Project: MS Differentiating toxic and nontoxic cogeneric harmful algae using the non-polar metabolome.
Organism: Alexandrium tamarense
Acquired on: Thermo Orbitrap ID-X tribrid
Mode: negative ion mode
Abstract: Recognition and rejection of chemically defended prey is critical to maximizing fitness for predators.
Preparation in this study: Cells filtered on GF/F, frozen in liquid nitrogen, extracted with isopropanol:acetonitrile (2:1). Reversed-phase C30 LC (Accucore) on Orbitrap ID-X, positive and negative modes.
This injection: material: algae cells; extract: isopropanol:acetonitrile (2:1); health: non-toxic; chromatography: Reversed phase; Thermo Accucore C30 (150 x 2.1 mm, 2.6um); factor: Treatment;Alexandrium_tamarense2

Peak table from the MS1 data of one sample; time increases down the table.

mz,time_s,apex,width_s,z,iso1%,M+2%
242.987,350,1.2e5,8,-,-,-
501.036,350,1.2e5,69,-,-,-
867.570,350,9.6e4,9,-,-,-
749.605,350,5.3e5,6,1,49,-
749.499,350,4.6e5,5,1,34,-
789.565,350,2.3e5,6,1,50,-
796.540,350,1.7e5,5,1,57,-
748.503,350,1.0e5,6,-,-,-
775.621,352,4.6e5,5,1,45,18
967.508,352,3.5e5,4,1,67,-
921.503,352,1.8e5,5,1,65,-
857.651,352,1.4e5,3,1,41,-
750.550,352,1.3e5,6,1,61,-
1258.005,352,3.3e5,4,1,82,34
551.517,352,2.9e5,6,-,-,-
987.561,352,2.1e5,5,1,39,-
316.948,352,1.2e5,12,-,-,-
997.679,353,1.3e5,8,1,65,-
637.505,353,2.2e5,4,1,42,-
672.534,353,2.0e5,4,1,54,34
397.889,353,1.5e5,9,-,-,-
1123.710,353,1.0e5,4,1,66,-
384.935,353,9.6e4,21,-,-,-
248.961,354,3.8e5,20,-,-,-
627.476,354,1.5e5,4,-,-,-
777.600,354,4.8e5,4,1,53,12
159.975,354,4.4e5,7,-,-,-
767.571,354,2.0e5,4,1,44,36
156.981,354,1.9e5,6,-,-,-
815.641,354,1.1e5,19,1,55,-
907.667,355,1.9e5,5,1,62,-
170.833,355,1.2e5,13,-,-,-
168.836,355,1.0e5,6,-,-,-
707.527,355,2.8e5,4,1,54,-
708.578,355,1.7e5,5,1,44,-
699.568,355,1.7e5,4,1,60,-
1346.749,356,1.9e5,4,1,81,36
1033.666,356,1.3e5,5,1,76,-
1047.694,356,1.3e5,12,1,68,-
515.016,356,9.8e4,26,-,-,-
1382.750,357,2.5e5,6,1,70,32
268.986,357,1.1e5,21,-,-,-
200.859,357,1.5e5,12,-,-,-
218.989,357,9.8e4,52,-,-,-
709.562,358,2.1e5,6,1,55,-
1404.731,358,1.1e5,6,-,-,-
212.911,358,1.8e5,28,-,-,-
986.707,358,1.7e5,5,1,80,-
679.552,358,1.2e5,5,-,-,-
291.008,359,1.6e5,42,-,-,-
627.346,359,1.0e5,9,2,65,-
276.992,360,1.3e5,47,-,-,-
633.619,360,1.1e5,13,-,-,-
735.578,360,1.1e5,5,1,61,-
1255.701,360,3.7e5,7,1,74,-
817.657,360,3.6e5,7,1,56,19
226.995,361,1.1e5,36,-,-,-
731.528,362,1.1e5,6,-,-,-
717.548,362,4.1e5,9,1,49,17
667.515,362,3.3e5,5,1,41,-
995.576,363,5.3e5,6,1,85,24
785.536,363,1.5e5,4,1,46,-
845.615,363,1.1e5,4,-,-,-
497.025,363,1.0e5,32,-,-,-
593.082,363,1.5e5,18,-,-,-
843.672,363,1.3e5,6,1,57,-
716.552,363,1.1e5,4,-,-,-
749.605,364,1.5e5,6,1,48,-
308.998,365,1.5e5,70,-,-,-
401.005,365,9.7e4,8,-,-,-
643.496,365,9.6e4,4,-,-,-
1147.713,365,3.5e5,5,1,82,28
355.019,365,1.7e5,33,-,-,-
905.593,365,1.6e5,5,1,65,-
859.603,366,1.4e5,5,1,41,-
781.587,366,1.0e5,3,1,50,-
791.616,367,5.3e5,4,1,53,16
300.992,367,1.2e5,24,-,-,-
823.646,367,1.1e5,6,-,-,-
750.503,367,1.2e5,8,-,-,-
762.548,367,1.0e5,4,-,-,-
655.496,368,6.2e5,4,1,40,-
693.531,368,5.1e5,7,1,57,12
638.553,368,2.1e5,4,1,54,56
566.551,368,2.1e5,4,1,29,-
723.484,368,2.0e5,7,-,-,-
654.500,368,1.5e5,6,-,-,-
1180.117,368,1.4e5,3,1,85,-
847.631,368,1.3e5,6,1,54,-
629.547,368,3.7e5,4,1,42,-
670.563,368,1.3e5,4,1,53,-
1018.512,368,1.2e5,3,1,81,-
752.531,368,1.1e5,4,1,64,-
966.567,368,1.1e5,4,-,-,-
898.580,369,2.8e5,6,1,42,-
819.672,369,1.3e5,18,-,-,-
749.499,369,3.1e5,8,-,-,-
724.539,370,3.0e5,7,1,29,-
599.529,370,1.8e5,7,-,-,-
837.625,370,1.6e5,3,1,34,-
745.610,370,1.2e5,5,1,56,-
886.580,370,1.2e5,4,1,63,-
1576.131,370,3.0e5,4,1,96,63
677.545,370,2.6e5,8,-,-,-
1798.169,370,1.3e5,4,1,59,-
600.532,370,1.2e5,5,-,-,-
935.690,371,1.8e5,7,-,-,-
1663.153,371,1.3e5,4,1,100,103
723.535,372,5.2e5,6,-,-,-
1001.543,372,3.8e5,5,1,74,46
1259.749,372,1.2e5,5,1,89,-
1431.879,372,1.1e5,5,1,88,-
1161.562,372,1.1e5,5,1,78,-
690.568,372,1.0e5,5,-,-,-
1900.255,372,9.9e4,3,1,98,89
1143.571,372,9.8e4,5,1,90,-
764.566,372,4.7e5,6,1,52,13
1396.766,372,2.8e5,4,1,94,36
1334.750,372,2.4e5,5,1,82,56
775.515,372,2.2e5,4,1,48,-
1147.546,372,2.2e5,6,1,93,-
1028.561,372,1.4e5,4,1,69,-
173.435,372,1.4e5,4,-,-,-
1266.674,372,1.3e5,5,-,-,-
1418.748,372,1.2e5,3,1,65,-
686.549,372,1.2e5,5,-,-,-
707.528,373,2.5e5,6,1,49,-
1093.666,373,1.3e5,4,1,97,-
707.547,373,1.1e5,4,-,-,-
678.548,373,9.8e4,7,2,71,-
1011.715,374,1.1e5,5,1,84,-
959.699,374,2.8e5,4,1,65,-
881.508,375,5.4e5,6,1,66,20
935.518,375,4.1e5,5,1,73,29
1322.330,375,2.1e5,4,1,104,70
259.002,375,1.6e5,69,-,-,-
1321.329,375,1.5e5,4,-,-,-
387.026,376,1.5e5,11,-,-,-
1047.681,376,1.2e5,5,1,60,-
828.657,376,1.2e5,6,1,58,-
996.676,377,4.0e5,4,1,63,23
771.615,377,3.2e5,5,1,55,-
692.340,377,2.7e5,4,1,39,-
593.082,377,1.5e5,9,-,-,-
1064.664,377,1.4e5,3,-,-,-
226.995,377,1.2e5,3,-,-,-
825.662,377,1.2e5,6,1,62,-
695.547,377,1.1e5,7,-,-,-
1955.065,377,9.9e4,4,1,83,72
1073.710,378,1.9e5,12,-,-,-
815.641,378,1.1e5,13,1,69,-
1101.468,379,1.9e5,3,1,74,-
992.488,379,1.8e5,4,1,59,-
1656.030,379,1.6e5,3,1,104,109
1929.983,379,1.5e5,4,1,154,-
765.600,379,1.3e5,5,1,78,-
824.535,379,1.3e5,4,-,-,-
979.459,379,1.1e5,4,1,49,-
859.603,379,1.1e5,7,1,78,-
1038.734,379,1.0e5,6,-,-,-
1071.473,379,9.6e4,4,1,77,-
827.514,379,1.8e5,6,1,72,-
817.657,379,1.5e5,7,1,56,-
797.630,379,1.2e5,5,1,53,-
721.562,379,1.1e5,6,-,-,-
1946.979,379,1.1e5,3,1,92,86
801.625,379,9.6e4,3,-,-,-
825.531,380,4.7e5,6,1,50,17
791.616,380,3.9e5,4,1,62,26
756.547,380,3.3e5,4,-,-,-
1033.724,380,1.2e5,4,-,-,-
905.593,380,1.1e5,4,1,58,-
703.507,380,1.0e5,4,1,40,-
773.630,380,4.5e5,10,-,-,-
1037.730,380,1.4e5,6,-,-,-
843.672,380,1.1e5,16,-,-,-
509.459,381,1.6e5,5,1,49,-
1123.713,381,1.0e5,3,-,-,-
731.528,382,1.4e5,5,1,43,-
449.023,382,1.1e5,17,-,-,-
813.598,382,2.1e5,4,1,57,-
1069.757,382,1.1e5,9,1,70,-
851.641,383,2.1e5,6,1,49,-
1281.831,383,6.0e5,4,1,71,31
818.592,383,3.4e5,4,1,50,-
729.662,383,1.2e5,4,1,60,-
1147.746,384,3.2e5,4,1,82,37
1349.818,384,1.0e5,4,1,64,-
1125.549,384,4.2e5,3,1,86,36
774.634,384,2.4e5,10,-,-,-
1348.766,384,1.3e5,4,1,78,-
1017.773,384,1.2e5,7,1,64,-
305.023,384,1.0e5,27,-,-,-
1141.686,385,1.8e5,4,1,73,-
815.626,385,4.1e5,4,1,49,-
1001.543,385,3.3e5,4,1,73,29
170.833,385,1.8e5,6,-,-,-
1071.715,385,1.4e5,4,1,73,-
1254.793,385,1.4e5,4,1,68,-
1191.778,385,1.0e5,4,-,-,-
168.836,385,1.0e5,6,-,-,-
1031.439,386,1.0e5,4,1,62,-
1094.801,386,9.6e4,4,1,67,-
724.503,387,1.8e5,4,-,-,-
1580.081,387,1.4e5,2,1,119,-
1210.006,387,5.7e5,3,1,92,34
859.667,387,5.6e5,4,1,58,20
719.532,387,4.7e5,3,1,44,-
1407.879,387,3.1e5,4,1,90,45
673.526,387,1.7e5,4,-,-,-
1308.850,387,1.3e5,4,-,-,-
1237.007,387,1.2e5,3,-,-,-
659.072,387,1.0e5,8,-,-,-
722.594,388,5.3e5,4,1,42,-
613.504,388,3.4e5,3,1,37,-
173.435,388,1.9e5,4,-,-,-
823.646,388,1.6e5,5,1,68,-
467.448,388,1.4e5,13,-,-,-
987.715,388,1.3e5,7,1,80,-
236.106,388,1.1e5,17,-,-,-
927.469,388,5.6e5,4,1,68,31
1236.021,388,4.5e5,4,1,75,34
1047.715,388,2.7e5,4,1,68,46
973.666,388,2.6e5,3,1,65,-
1520.106,388,2.4e5,3,1,117,69
1455.912,388,2.4e5,3,1,112,42
174.956,388,1.9e5,8,-,-,-
1262.020,388,1.9e5,3,1,77,-
930.470,388,1.8e5,3,-,-,-
867.673,388,9.9e4,2,-,-,-
901.693,389,5.0e5,6,1,73,17
743.677,389,4.4e5,4,1,56,-
1001.506,389,4.3e5,5,1,75,39
869.688,389,3.6e5,7,1,68,-
943.688,389,1.9e5,6,1,75,-
629.491,389,1.7e5,3,1,40,-
946.707,389,1.6e5,7,-,-,-
849.662,389,1.5e5,3,1,46,-
1307.847,389,1.5e5,4,-,-,-
180.973,389,1.2e5,6,-,-,-
959.683,389,1.2e5,5,-,-,-
896.707,389,1.1e5,7,-,-,-
709.563,389,9.9e4,7,-,-,-
751.515,389,4.8e5,6,1,42,20
248.961,389,4.7e5,6,-,-,-
825.662,389,2.8e5,7,1,71,-
949.678,389,2.0e5,5,1,77,-
973.679,389,1.8e5,7,1,61,68
1003.713,389,1.8e5,4,1,62,-
1028.606,389,1.5e5,4,1,63,-
713.528,389,1.3e5,3,-,-,-
765.589,389,1.1e5,3,-,-,-
1101.728,389,9.8e4,6,-,-,-
1262.037,390,4.9e5,3,1,67,33
1062.065,390,3.2e5,3,1,82,-
1288.036,390,3.1e5,3,1,83,41
755.539,390,2.9e5,4,1,53,33
543.504,390,2.8e5,4,1,41,29
919.689,390,2.6e5,6,1,62,-
745.599,390,2.6e5,5,1,55,-
851.677,390,1.5e5,3,1,70,-
1261.040,390,1.3e5,3,-,-,-
923.662,390,1.1e5,5,-,-,-
811.665,390,1.0e5,4,-,-,-
533.043,390,9.6e4,12,-,-,-
779.616,390,3.7e5,3,1,48,-
723.578,390,2.2e5,3,-,-,-
1039.602,390,2.2e5,3,1,54,-
993.704,390,2.0e5,4,1,69,-
1234.044,390,1.9e5,3,1,92,-
705.677,390,1.8e5,6,1,68,-
969.704,390,1.7e5,7,1,64,-
667.508,390,1.7e5,5,-,-,-
808.578,390,1.6e5,4,-,-,-
967.689,390,1.5e5,6,1,56,-
895.704,390,1.5e5,6,-,-,-
713.557,390,1.5e5,3,-,-,-
988.493,390,1.5e5,3,-,-,-
1275.105,390,1.5e5,3,-,-,-
941.673,390,1.2e5,4,-,-,-
353.004,390,1.1e5,12,-,-,-
401.005,390,1.1e5,16,-,-,-
844.595,390,1.0e5,6,-,-,-
809.575,391,5.5e5,4,1,64,19
951.709,391,4.9e5,4,1,71,27
877.608,391,3.7e5,4,1,51,-
921.704,391,3.5e5,4,1,56,-
947.720,391,3.4e5,4,1,50,-
955.725,391,3.2e5,3,1,51,-
1084.729,391,3.1e5,3,1,76,-
799.646,391,3.1e5,8,1,65,-
825.641,391,2.8e5,4,1,61,-
945.704,391,2.8e5,6,-,-,-
791.583,391,2.2e5,3,-,-,-
323.013,391,1.6e5,30,-,-,-
708.547,391,1.5e5,4,-,-,-
173.435,391,1.4e5,17,-,-,-
1085.644,391,1.4e5,4,1,86,-
1006.712,391,1.4e5,2,-,-,-
621.518,391,1.4e5,3,-,-,-
937.700,391,1.3e5,3,-,-,-
665.536,391,1.2e5,2,-,-,-
963.715,391,1.2e5,6,1,94,-
316.948,391,1.1e5,7,-,-,-
1041.704,391,1.1e5,5,1,95,-
1011.671,391,1.1e5,5,-,-,-
596.562,391,1.1e5,2,-,-,-
1013.686,391,9.9e4,8,-,-,-
264.991,391,9.7e4,18,-,-,-
709.543,391,5.6e5,3,1,45,11
623.573,391,5.6e5,4,1,45,-
961.638,391,4.3e5,3,1,59,-
715.573,391,1.8e5,3,1,49,-
835.590,391,1.4e5,4,1,70,-
960.641,391,1.3e5,3,-,-,-
721.599,391,1.2e5,3,-,-,-
885.683,392,4.5e5,3,1,57,-
675.666,392,3.3e5,4,1,53,-
733.543,392,2.6e5,3,1,43,-
907.602,392,2.4e5,4,1,67,-
911.698,392,2.3e5,4,1,64,-
750.518,392,1.4e5,5,-,-,-
673.526,392,1.2e5,3,-,-,-
473.005,392,1.1e5,10,-,-,-
405.071,392,1.1e5,13,-,-,-
299.099,393,6.4e5,14,-,-,-
293.176,393,5.0e5,14,-,-,-
719.532,393,2.8e5,4,-,-,-
1349.819,393,2.1e5,3,1,69,-
1099.713,393,1.8e5,3,1,71,-
1469.929,393,1.1e5,2,-,-,-
876.380,393,4.2e5,3,1,45,-
1395.348,393,3.9e5,3,1,126,-
479.091,393,1.8e5,6,-,-,-
597.017,393,1.2e5,8,-,-,-
751.609,393,1.1e5,3,-,-,-
1358.747,394,5.1e5,4,1,85,34
1017.501,394,3.5e5,6,1,73,54
1005.741,394,3.1e5,4,1,66,26
757.693,394,3.1e5,3,1,46,-
667.878,394,2.2e5,5,2,78,-
1423.871,394,1.5e5,4,1,75,-
847.631,394,1.4e5,7,1,60,-
1005.693,394,1.3e5,3,1,38,-
605.551,394,1.1e5,7,-,-,-
174.828,394,1.0e5,8,-,-,-
345.104,395,3.2e5,14,-,-,-
961.715,395,2.1e5,4,1,65,-
529.031,395,1.0e5,34,-,-,-
710.594,395,2.8e5,4,-,-,-
997.699,396,1.9e5,4,1,67,-
1123.747,396,3.4e5,4,1,70,-
1071.715,396,2.7e5,3,1,67,-
1205.896,396,1.2e5,3,1,50,-
1324.765,396,1.2e5,3,1,80,-
159.975,397,2.0e5,4,-,-,-
1052.492,397,1.6e5,3,1,63,-
845.688,397,1.5e5,4,-,-,-
1051.710,397,1.1e5,2,-,-,-
828.681,397,1.0e5,4,-,-,-
930.705,398,5.4e5,3,1,61,19
763.610,398,4.6e5,3,1,52,-
737.594,398,4.3e5,4,1,51,-
1359.879,398,2.6e5,3,-,-,-
999.695,398,1.9e5,7,1,75,-
923.720,398,1.8e5,4,1,55,-
859.667,398,1.5e5,3,1,57,-
1043.789,398,1.3e5,4,-,-,-
809.615,398,1.3e5,3,-,-,-
949.736,398,1.2e5,6,-,-,-
1088.755,398,1.1e5,3,1,68,-
783.599,398,1.1e5,3,-,-,-
1025.697,398,1.1e5,3,1,58,-
156.981,398,1.0e5,4,-,-,-
851.677,398,2.6e5,6,1,86,32
953.713,398,1.8e5,4,1,81,-
771.651,398,1.2e5,3,-,-,-
685.562,398,1.1e5,3,-,-,-
1372.763,399,4.4e5,4,1,91,43
170.833,399,4.4e5,9,-,-,-
695.547,399,3.7e5,3,1,53,-
674.886,399,3.5e5,3,2,68,-
168.836,399,3.0e5,7,-,-,-
172.830,399,2.8e5,5,-,-,-
1176.542,399,2.1e5,3,1,91,35
1149.763,399,1.9e5,3,1,89,-
927.697,399,1.6e5,4,1,71,-
172.832,399,1.5e5,4,-,-,-
174.829,399,1.3e5,4,-,-,-
1053.619,399,1.3e5,4,1,78,-
701.549,399,1.3e5,4,-,-,-
713.557,399,1.2e5,3,-,-,-
771.615,399,1.1e5,3,-,-,-
153.015,399,1.0e5,3,-,-,-
1169.919,399,9.7e4,3,-,-,-
704.583,399,5.7e5,3,1,48,-
1073.731,399,4.0e5,3,1,93,-
777.662,399,3.4e5,3,1,55,-
1033.724,399,3.0e5,3,1,70,-
1005.597,399,2.3e5,4,1,75,-
